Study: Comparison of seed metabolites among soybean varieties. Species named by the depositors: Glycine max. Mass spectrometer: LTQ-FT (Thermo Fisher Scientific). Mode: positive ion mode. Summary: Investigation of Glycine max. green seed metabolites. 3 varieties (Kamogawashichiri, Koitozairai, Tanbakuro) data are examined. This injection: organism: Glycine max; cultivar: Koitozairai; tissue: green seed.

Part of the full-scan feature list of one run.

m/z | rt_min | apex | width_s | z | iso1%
1119.642 | 36.62 | 1.2e3 | 105 | - | -
188.017 | 36.62 | 1.1e3 | 42 | - | -
266.228 | 36.66 | 8.8e2 | 27 | - | -
1140.617 | 36.66 | 8.3e2 | 17 | - | -
449.266 | 36.70 | 3.6e3 | 37 | 1 | 45
469.354 | 36.70 | 3.5e3 | 92 | - | -
696.417 | 36.70 | 3.0e3 | 15 | - | -
1101.827 | 36.70 | 1.3e3 | 22 | - | -
378.039 | 36.74 | 2.8e3 | 27 | - | -
679.391 | 36.74 | 2.2e3 | 10 | - | -
540.617 | 36.74 | 1.8e3 | 20 | - | -
810.327 | 36.74 | 1.6e3 | 63 | - | -
1104.706 | 36.74 | 1.4e3 | 37 | - | -
1123.759 | 36.74 | 7.8e2 | 34 | - | -
1119.779 | 36.83 | 2.0e3 | 189 | - | -
614.344 | 36.83 | 2.0e3 | 17 | - | -
579.293 | 36.87 | 5.7e3 | 17 | - | -
597.280 | 36.87 | 4.6e3 | 17 | 1 | 28
580.297 | 36.87 | 4.2e3 | 15 | - | -
614.305 | 36.87 | 1.7e3 | 15 | - | -
266.233 | 36.87 | 1.6e3 | 56 | - | -
739.493 | 36.87 | 1.4e3 | 29 | - | -
715.461 | 36.87 | 1.1e3 | 24 | - | -
1146.755 | 36.91 | 1.9e3 | 61 | 1 | 70
778.537 | 36.91 | 1.0e3 | 48 | - | -
712.500 | 36.95 | 1.3e3 | 15 | - | -
1494.502 | 36.99 | 2.2e3 | 58 | - | -
1132.789 | 36.99 | 9.9e2 | 17 | 1 | 107
811.465 | 36.99 | 9.8e2 | 49 | - | -
378.016 | 37.03 | 2.2e3 | 34 | - | -
1139.569 | 37.03 | 1.3e3 | 59 | - | -
742.539 | 37.03 | 1.3e3 | 33 | - | -
1132.833 | 37.03 | 9.2e2 | 22 | - | -
714.624 | 37.03 | 8.5e2 | 60 | - | -
811.375 | 37.03 | 8.2e2 | 32 | - | -
559.342 | 37.07 | 1.3e3 | 25 | - | -
1119.631 | 37.07 | 1.3e3 | 27 | - | -
376.054 | 37.11 | 1.2e3 | 50 | - | -
1123.553 | 37.11 | 1.1e3 | 65 | - | -
236.184 | 37.16 | 3.1e3 | 52 | - | -
810.372 | 37.16 | 2.4e3 | 342 | - | -
522.283 | 37.16 | 2.0e3 | 9 | - | -
1121.732 | 37.16 | 1.4e3 | 32 | - | -
304.640 | 37.16 | 1.4e3 | 87 | - | -
696.541 | 37.20 | 1.4e3 | 30 | - | -
1123.709 | 37.23 | 2.8e3 | 23 | - | -
810.896 | 37.23 | 1.6e3 | 35 | 2 | 55
188.017 | 37.23 | 1.2e3 | 40 | - | -
117.589 | 37.23 | 1.1e3 | 13 | - | -
1124.557 | 37.23 | 9.5e2 | 45 | - | -
710.503 | 37.23 | 7.5e2 | 25 | - | -
716.511 | 37.27 | 1.8e3 | 55 | - | -
551.854 | 37.27 | 1.5e3 | 32 | - | -
738.453 | 37.27 | 1.4e3 | 39 | - | -
259.163 | 37.27 | 1.4e3 | 13 | - | -
1124.641 | 37.27 | 1.3e3 | 33 | - | -
716.545 | 37.27 | 1.2e3 | 58 | - | -
405.197 | 37.27 | 9.9e2 | 62 | - | -
332.280 | 37.30 | 4.9e3 | 27 | - | -
259.160 | 37.30 | 3.7e3 | 15 | - | -
518.287 | 37.30 | 3.4e3 | 15 | 1 | 37
518.353 | 37.30 | 3.4e3 | 13 | 1 | 28
259.158 | 37.30 | 2.9e3 | 15 | - | -
378.016 | 37.30 | 2.1e3 | 15 | - | -
259.167 | 37.30 | 1.3e3 | 9 | - | -
1118.600 | 37.30 | 9.2e2 | 25 | - | -
710.450 | 37.30 | 8.1e2 | 18 | - | -
711.517 | 37.30 | 7.2e2 | 20 | - | -
469.354 | 37.34 | 3.2e3 | 77 | - | -
379.030 | 37.34 | 8.7e2 | 28 | - | -
810.394 | 37.38 | 1.5e3 | 77 | 1 | 59
376.019 | 37.41 | 2.0e3 | 60 | - | -
739.475 | 37.41 | 1.3e3 | 60 | - | -
1124.712 | 37.45 | 1.8e3 | 37 | - | -
715.609 | 37.45 | 8.2e2 | 16 | - | -
1140.616 | 37.53 | 1.2e3 | 25 | - | -
333.283 | 37.53 | 1.1e3 | 20 | - | -
1132.835 | 37.53 | 1.0e3 | 24 | - | -
1119.603 | 37.57 | 8.3e2 | 46 | - | -
1118.774 | 37.60 | 2.1e3 | 13 | - | -
478.255 | 37.60 | 2.1e3 | 11 | - | -
239.140 | 37.60 | 1.2e3 | 11 | - | -
739.456 | 37.60 | 1.0e3 | 22 | - | -
239.143 | 37.64 | 5.1e3 | 13 | 2 | 36
955.579 | 37.64 | 3.8e3 | 9 | - | -
239.145 | 37.64 | 3.5e3 | 13 | - | -
239.147 | 37.64 | 1.8e3 | 15 | - | -
266.233 | 37.64 | 1.8e3 | 73 | - | -
357.268 | 37.64 | 1.3e3 | 25 | - | -
1102.579 | 37.64 | 1.1e3 | 52 | - | -
378.051 | 37.64 | 9.6e2 | 25 | - | -
540.594 | 37.64 | 7.5e2 | 35 | - | -
478.318 | 37.68 | 3.5e3 | 13 | 1 | 46
377.309 | 37.68 | 2.3e3 | 29 | - | -
708.468 | 37.68 | 2.2e3 | 75 | - | -
787.605 | 37.68 | 1.8e3 | 35 | - | -
478.326 | 37.68 | 1.7e3 | 11 | - | -
376.297 | 37.68 | 1.5e3 | 25 | - | -
559.353 | 37.68 | 1.4e3 | 79 | - | -
518.331 | 37.68 | 1.3e3 | 15 | - | -
376.311 | 37.68 | 1.3e3 | 27 | - | -
478.332 | 37.68 | 1.3e3 | 11 | - | -
239.151 | 37.68 | 1.2e3 | 11 | - | -
239.149 | 37.68 | 8.3e2 | 11 | - | -
390.321 | 37.71 | 1.9e3 | 9 | - | -
420.332 | 37.71 | 1.7e3 | 9 | - | -
1102.644 | 37.71 | 8.9e2 | 23 | - | -
378.016 | 37.75 | 2.4e3 | 30 | - | -
380.027 | 37.75 | 1.3e3 | 28 | - | -
709.447 | 37.75 | 1.3e3 | 67 | - | -
610.248 | 37.75 | 1.1e3 | 17 | - | -
198.185 | 37.75 | 8.5e2 | 35 | - | -
236.184 | 37.79 | 3.1e3 | 18 | - | -
381.036 | 37.79 | 2.8e3 | 28 | - | -
304.639 | 37.79 | 1.6e3 | 60 | - | -
1123.509 | 37.79 | 1.2e3 | 130 | - | -
738.564 | 37.79 | 1.1e3 | 37 | - | -
1123.762 | 37.79 | 8.9e2 | 20 | - | -
1139.614 | 37.82 | 1.9e3 | 35 | 1 | 50
304.634 | 37.82 | 1.8e3 | 97 | - | -
714.439 | 37.82 | 1.8e3 | 98 | - | -
540.613 | 37.87 | 4.8e3 | 14 | 3 | 87
1139.571 | 37.87 | 1.4e3 | 15 | - | -
1124.737 | 37.87 | 1.3e3 | 39 | - | -
379.029 | 37.87 | 7.5e2 | 22 | - | -
614.330 | 37.91 | 3.1e3 | 13 | - | -
715.490 | 37.91 | 1.2e3 | 27 | - | -
1123.552 | 37.91 | 1.0e3 | 25 | - | -
597.304 | 37.95 | 3.5e3 | 15 | 1 | 35
579.293 | 37.95 | 2.4e3 | 15 | - | -
1121.732 | 37.95 | 1.3e3 | 37 | - | -
685.447 | 37.95 | 8.0e2 | 23 | - | -
704.523 | 37.99 | 1.5e3 | 22 | - | -
609.243 | 37.99 | 1.2e3 | 145 | - | -
715.492 | 37.99 | 1.1e3 | 93 | - | -
378.016 | 38.03 | 2.2e3 | 20 | - | -
611.287 | 38.03 | 2.0e3 | 24 | - | -
716.513 | 38.03 | 1.6e3 | 48 | - | -
1120.756 | 38.03 | 1.5e3 | 19 | - | -
715.444 | 38.03 | 7.6e2 | 17 | - | -
378.040 | 38.07 | 3.1e3 | 24 | - | -
518.297 | 38.07 | 2.5e3 | 12 | - | -
726.526 | 38.07 | 1.4e3 | 19 | - | -
1101.501 | 38.07 | 1.3e3 | 20 | - | -
235.168 | 38.07 | 7.6e2 | 39 | - | -
259.160 | 38.11 | 2.6e3 | 13 | - | -
1118.854 | 38.11 | 9.5e2 | 76 | - | -
518.312 | 38.15 | 4.8e3 | 15 | 1 | 44
518.353 | 38.15 | 3.0e3 | 15 | - | -
235.177 | 38.15 | 2.5e3 | 82 | - | -
1104.709 | 38.15 | 2.2e3 | 30 | - | -
259.158 | 38.15 | 1.7e3 | 17 | - | -
518.361 | 38.15 | 1.5e3 | 15 | - | -
379.033 | 38.15 | 1.1e3 | 26 | - | -
574.359 | 38.18 | 3.6e3 | 13 | - | -
257.659 | 38.18 | 3.1e3 | 10 | - | -
353.260 | 38.18 | 2.8e3 | 8 | - | -
248.659 | 38.18 | 2.1e3 | 10 | - | -
1118.550 | 38.18 | 1.4e3 | 69 | - | -
257.657 | 38.18 | 1.3e3 | 10 | - | -
248.652 | 38.21 | 5.2e3 | 13 | - | -
248.656 | 38.21 | 4.6e3 | 13 | - | -
379.039 | 38.21 | 4.1e3 | 109 | - | -
1046.590 | 38.21 | 3.4e3 | 13 | - | -
248.654 | 38.21 | 3.2e3 | 13 | - | -
1123.593 | 38.21 | 2.8e3 | 15 | 1 | 105
266.169 | 38.21 | 2.5e3 | 10 | - | -
1494.503 | 38.21 | 2.1e3 | 22 | - | -
266.171 | 38.21 | 2.1e3 | 13 | - | -
1118.630 | 38.21 | 2.0e3 | 34 | 1 | 75
626.280 | 38.21 | 2.0e3 | 126 | - | -
1102.537 | 38.21 | 1.8e3 | 57 | - | -
1252.825 | 38.25 | 4.5e3 | 15 | 1 | 87
532.367 | 38.25 | 4.1e3 | 13 | 1 | 51
599.410 | 38.25 | 3.6e3 | 30 | - | -
1067.573 | 38.25 | 2.4e3 | 15 | - | -
376.019 | 38.25 | 2.2e3 | 36 | - | -
553.278 | 38.25 | 2.1e3 | 13 | - | -
248.661 | 38.25 | 2.0e3 | 10 | - | -
497.272 | 38.25 | 1.5e3 | 15 | - | -
1139.587 | 38.25 | 1.4e3 | 13 | - | -
532.380 | 38.25 | 1.3e3 | 13 | - | -
497.344 | 38.25 | 1.3e3 | 8 | - | -
625.249 | 38.25 | 1.3e3 | 50 | - | -
532.389 | 38.25 | 1.1e3 | 13 | - | -
376.029 | 38.28 | 3.5e3 | 512 | - | -
378.016 | 38.28 | 2.6e3 | 47 | - | -
391.286 | 38.28 | 1.3e3 | 25 | - | -
1118.690 | 38.32 | 4.6e3 | 370 | - | -
1118.775 | 38.32 | 3.5e3 | 55 | - | -
378.041 | 38.32 | 3.1e3 | 32 | - | -
1124.510 | 38.32 | 1.4e3 | 19 | - | -
537.305 | 38.32 | 1.2e3 | 10 | - | -
1010.503 | 38.36 | 5.4e3 | 25 | 1 | 50
715.590 | 38.36 | 9.7e2 | 20 | - | -
478.278 | 38.40 | 4.5e3 | 12 | 1 | 29
727.403 | 38.40 | 1.7e3 | 25 | - | -
1132.705 | 38.40 | 1.3e3 | 55 | - | -
478.283 | 38.44 | 3.1e3 | 12 | 1 | 42
478.270 | 38.44 | 2.6e3 | 14 | - | -
478.310 | 38.44 | 2.5e3 | 14 | - | -
1142.660 | 38.44 | 1.4e3 | 12 | - | -
610.233 | 38.44 | 1.1e3 | 29 | - | -
625.291 | 38.44 | 1.0e3 | 41 | - | -
1124.740 | 38.44 | 9.3e2 | 22 | - | -
1118.644 | 38.48 | 1.7e3 | 14 | - | -
304.641 | 38.48 | 1.4e3 | 88 | - | -
727.511 | 38.56 | 2.5e3 | 23 | - | -
655.391 | 38.56 | 2.4e3 | 10 | - | -
611.288 | 38.56 | 1.5e3 | 63 | - | -
391.290 | 38.56 | 1.1e3 | 22 | - | -
1140.741 | 38.56 | 1.0e3 | 15 | - | -
716.545 | 38.56 | 1.0e3 | 19 | - | -
709.393 | 38.61 | 2.9e3 | 25 | - | -
714.474 | 38.61 | 2.4e3 | 92 | - | -
609.268 | 38.61 | 2.3e3 | 138 | - | -
738.434 | 38.61 | 2.1e3 | 109 | 1 | 49
1101.829 | 38.61 | 1.1e3 | 20 | - | -
709.516 | 38.61 | 1.0e3 | 30 | - | -
609.267 | 38.65 | 2.1e3 | 198 | - | -
710.450 | 38.65 | 1.1e3 | 20 | 1 | 73
717.527 | 38.69 | 1.8e3 | 127 | - | -
714.457 | 38.69 | 1.4e3 | 172 | 1 | 58
810.852 | 38.69 | 9.4e2 | 18 | - | -
236.180 | 38.69 | 7.4e2 | 78 | - | -
540.619 | 38.73 | 1.8e3 | 23 | - | -
1118.852 | 38.73 | 1.2e3 | 28 | - | -
714.486 | 38.78 | 1.8e3 | 15 | - | -
378.047 | 38.78 | 1.7e3 | 55 | - | -
681.405 | 38.78 | 1.5e3 | 15 | - | -
1118.600 | 38.78 | 1.2e3 | 85 | - | -
715.543 | 38.78 | 1.0e3 | 46 | - | -
715.446 | 38.78 | 8.0e2 | 21 | - | -
515.332 | 38.82 | 4.9e3 | 13 | 1 | 18
515.341 | 38.82 | 4.2e3 | 13 | - | -
353.269 | 38.82 | 3.2e3 | 13 | - | -
532.329 | 38.82 | 2.6e3 | 16 | - | -
743.439 | 38.82 | 2.5e3 | 16 | 1 | 55
1252.824 | 38.82 | 2.0e3 | 10 | - | -
738.483 | 38.82 | 2.0e3 | 10 | - | -
376.018 | 38.82 | 1.9e3 | 18 | - | -
1494.504 | 38.82 | 1.4e3 | 41 | - | -
1124.591 | 38.82 | 8.2e2 | 23 | - | -
610.309 | 38.82 | 7.3e2 | 31 | - | -
515.349 | 38.86 | 1.6e3 | 10 | - | -
761.490 | 38.86 | 1.4e3 | 10 | - | -
1119.639 | 38.86 | 1.1e3 | 26 | - | -
551.351 | 38.91 | 1.9e3 | 56 | - | -
739.437 | 38.91 | 1.3e3 | 52 | - | -
380.022 | 38.91 | 1.2e3 | 91 | - | -
378.051 | 38.91 | 1.0e3 | 44 | - | -
707.432 | 38.91 | 8.4e2 | 23 | - | -
740.514 | 38.95 | 3.4e3 | 120 | - | -
1142.664 | 38.95 | 1.1e3 | 31 | - | -
1118.551 | 38.95 | 7.8e2 | 28 | - | -
739.549 | 38.99 | 1.6e3 | 78 | - | -
391.286 | 38.99 | 1.5e3 | 28 | - | -
589.350 | 38.99 | 1.2e3 | 28 | - | -
716.546 | 38.99 | 8.6e2 | 23 | - | -
811.419 | 39.04 | 6.0e3 | 149 | - | -
738.529 | 39.04 | 3.8e3 | 142 | - | -
541.281 | 39.04 | 2.7e3 | 60 | - | -
739.475 | 39.04 | 1.7e3 | 143 | - | -
1140.706 | 39.04 | 1.4e3 | 51 | - | -
1119.654 | 39.04 | 1.3e3 | 33 | - | -
738.565 | 39.04 | 1.2e3 | 58 | - | -
1132.651 | 39.04 | 1.0e3 | 31 | - | -
1123.736 | 39.04 | 1.0e3 | 58 | - | -
715.531 | 39.04 | 9.3e2 | 15 | - | -
551.854 | 39.08 | 1.6e3 | 82 | - | -
712.500 | 39.08 | 1.6e3 | 18 | - | -
1102.537 | 39.08 | 9.8e2 | 57 | - | -
811.444 | 39.08 | 9.1e2 | 95 | - | -
738.584 | 39.08 | 8.1e2 | 18 | - | -
1119.556 | 39.08 | 8.0e2 | 21 | - | -
810.327 | 39.12 | 1.3e3 | 56 | - | -
1120.756 | 39.12 | 1.1e3 | 28 | - | -
188.017 | 39.12 | 1.0e3 | 65 | - | -
559.343 | 39.12 | 9.2e2 | 21 | - | -
740.462 | 39.12 | 7.9e2 | 21 | - | -
1132.829 | 39.12 | 7.5e2 | 23 | - | -
738.471 | 39.17 | 3.0e3 | 148 | - | -
738.546 | 39.17 | 3.0e3 | 114 | - | -
378.016 | 39.17 | 2.4e3 | 15 | - | -
376.019 | 39.17 | 2.0e3 | 18 | - | -
369.245 | 39.17 | 1.3e3 | 120 | - | -
1124.737 | 39.17 | 1.2e3 | 18 | - | -
738.454 | 39.21 | 2.2e3 | 116 | - | -
709.499 | 39.21 | 1.4e3 | 73 | - | -
235.186 | 39.21 | 1.2e3 | 31 | - | -
609.319 | 39.25 | 1.2e3 | 61 | - | -
249.206 | 39.29 | 1.7e3 | 26 | - | -
607.265 | 39.29 | 1.2e3 | 41 | - | -
540.926 | 39.29 | 9.5e2 | 18 | - | -
381.036 | 39.34 | 2.2e3 | 50 | - | -
724.492 | 39.34 | 1.7e3 | 68 | - | -
1103.754 | 39.34 | 9.2e2 | 52 | - | -
1140.564 | 39.34 | 8.7e2 | 21 | - | -
727.455 | 39.38 | 1.1e3 | 80 | - | -
739.457 | 39.38 | 1.1e3 | 138 | - | -
117.589 | 39.38 | 7.7e2 | 31 | - | -
1101.643 | 39.42 | 1.7e3 | 67 | - | -
1147.758 | 39.42 | 1.1e3 | 21 | - | -
695.466 | 39.47 | 1.2e3 | 47 | - | -
709.464 | 39.47 | 1.2e3 | 67 | - | -
810.527 | 39.47 | 9.2e2 | 60 | - | -
610.234 | 39.47 | 7.7e2 | 21 | - | -
683.464 | 39.51 | 1.7e3 | 83 | - | -
688.499 | 39.51 | 1.5e3 | 21 | - | -
739.485 | 39.51 | 1.4e3 | 24 | - | -
1132.706 | 39.51 | 1.3e3 | 31 | - | -
625.253 | 39.51 | 1.1e3 | 31 | - | -
376.007 | 39.51 | 7.5e2 | 18 | - | -
551.352 | 39.56 | 2.5e3 | 79 | - | -
1119.649 | 39.56 | 1.3e3 | 18 | - | -
377.041 | 39.60 | 2.3e3 | 57 | - | -
376.019 | 39.60 | 1.9e3 | 29 | - | -
369.250 | 39.60 | 8.1e2 | 29 | - | -
738.565 | 39.64 | 1.8e3 | 50 | - | -
810.962 | 39.64 | 1.3e3 | 147 | - | -
610.298 | 39.64 | 9.8e2 | 39 | - | -
740.536 | 39.64 | 9.2e2 | 24 | - | -
1119.557 | 39.64 | 7.6e2 | 23 | - | -
810.895 | 39.69 | 1.3e3 | 104 | - | -
1118.775 | 39.73 | 2.5e3 | 29 | - | -
1494.505 | 39.73 | 1.5e3 | 26 | - | -
709.516 | 39.73 | 1.2e3 | 44 | - | -
1132.792 | 39.73 | 1.1e3 | 62 | - | -
699.496 | 39.77 | 2.5e3 | 58 | - | -
1123.594 | 39.77 | 1.7e3 | 74 | - | -
810.328 | 39.77 | 1.2e3 | 86 | - | -
378.039 | 39.81 | 3.1e3 | 21 | - | -
1123.708 | 39.81 | 2.9e3 | 114 | - | -
1142.663 | 39.81 | 1.4e3 | 34 | - | -
1118.552 | 39.81 | 1.1e3 | 68 | - | -
540.926 | 39.81 | 9.8e2 | 42 | - | -
1104.711 | 39.81 | 9.7e2 | 18 | - | -
707.430 | 39.81 | 9.1e2 | 29 | - | -
235.169 | 39.81 | 8.6e2 | 16 | - | -
378.016 | 39.86 | 2.3e3 | 39 | - | -
609.230 | 39.86 | 1.7e3 | 18 | - | -
704.523 | 39.86 | 1.6e3 | 60 | - | -
599.410 | 39.86 | 1.5e3 | 31 | - | -
559.343 | 39.86 | 1.0e3 | 34 | - | -
715.495 | 39.86 | 8.7e2 | 47 | - | -
376.011 | 39.86 | 8.0e2 | 34 | - | -
786.581 | 39.86 | 7.3e2 | 21 | - | -
739.533 | 39.90 | 1.9e3 | 181 | - | -
1133.711 | 39.90 | 1.0e3 | 34 | - | -
707.398 | 39.95 | 1.1e3 | 16 | - | -
1119.632 | 39.95 | 1.1e3 | 58 | - | -
739.437 | 39.95 | 1.0e3 | 43 | - | -
810.481 | 39.95 | 9.5e2 | 18 | - | -
1125.718 | 39.95 | 7.8e2 | 21 | - | -
609.320 | 39.95 | 7.4e2 | 37 | - | -
249.206 | 39.99 | 1.5e3 | 84 | - | -
1124.512 | 39.99 | 8.8e2 | 79 | - | -
236.185 | 40.03 | 2.1e3 | 29 | - | -
377.031 | 40.03 | 9.3e2 | 24 | - | -
810.394 | 40.08 | 1.9e3 | 92 | - | -
725.496 | 40.08 | 1.3e3 | 82 | - | -
1132.704 | 40.08 | 1.2e3 | 13 | - | -
378.052 | 40.08 | 1.1e3 | 94 | - | -
1124.599 | 40.08 | 9.6e2 | 32 | - | -
188.018 | 40.08 | 8.8e2 | 48 | - | -
304.641 | 40.12 | 1.4e3 | 73 | - | -
1101.643 | 40.12 | 1.4e3 | 27 | - | -
380.023 | 40.16 | 1.5e3 | 68 | - | -
729.525 | 40.16 | 1.2e3 | 29 | - | -
188.017 | 40.21 | 1.2e3 | 55 | - | -
1139.575 | 40.21 | 1.1e3 | 21 | - | -
711.479 | 40.21 | 9.5e2 | 29 | - | -
811.374 | 40.21 | 8.3e2 | 19 | - | -
610.246 | 40.21 | 7.9e2 | 27 | - | -
609.268 | 40.25 | 2.0e3 | 32 | - | -
709.446 | 40.25 | 1.9e3 | 79 | - | -
304.634 | 40.25 | 1.9e3 | 63 | - | -
739.492 | 40.25 | 1.7e3 | 16 | - | -
382.029 | 40.25 | 1.5e3 | 11 | - | -
1133.795 | 40.25 | 1.1e3 | 24 | - | -
1139.558 | 40.25 | 1.0e3 | 32 | - | -
378.016 | 40.30 | 2.3e3 | 29 | - | -
376.019 | 40.30 | 2.2e3 | 34 | - | -
810.874 | 40.30 | 1.8e3 | 270 | - | -
1118.852 | 40.30 | 1.5e3 | 90 | - | -
707.477 | 40.30 | 1.4e3 | 29 | - | -
1102.581 | 40.30 | 1.2e3 | 130 | - | -
625.248 | 40.30 | 8.4e2 | 27 | - | -
716.490 | 40.30 | 8.4e2 | 11 | - | -
710.484 | 40.34 | 5.3e3 | 162 | - | -
1123.735 | 40.34 | 1.6e3 | 22 | - | -
1120.756 | 40.34 | 1.6e3 | 63 | - | -
709.466 | 40.34 | 1.4e3 | 27 | - | -
1141.707 | 40.34 | 8.9e2 | 19 | - | -
391.275 | 40.34 | 7.6e2 | 32 | - | -
724.492 | 40.39 | 1.9e3 | 33 | - | -
1140.746 | 40.39 | 1.3e3 | 105 | - | -
610.233 | 40.39 | 1.1e3 | 21 | - | -
609.243 | 40.39 | 1.1e3 | 19 | - | -
1120.787 | 40.39 | 8.6e2 | 16 | - | -
